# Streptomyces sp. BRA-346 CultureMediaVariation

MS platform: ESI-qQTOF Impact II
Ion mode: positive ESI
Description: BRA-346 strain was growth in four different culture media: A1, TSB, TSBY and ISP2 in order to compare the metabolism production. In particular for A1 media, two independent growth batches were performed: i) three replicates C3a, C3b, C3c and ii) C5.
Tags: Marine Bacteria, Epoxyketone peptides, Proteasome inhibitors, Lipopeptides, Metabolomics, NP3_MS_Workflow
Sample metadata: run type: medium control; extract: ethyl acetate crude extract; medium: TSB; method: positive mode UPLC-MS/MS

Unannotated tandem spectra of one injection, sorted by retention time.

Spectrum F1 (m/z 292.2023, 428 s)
Top: m/z 292.201
Mid: m/z 155.061	124.112	137.070	174.055
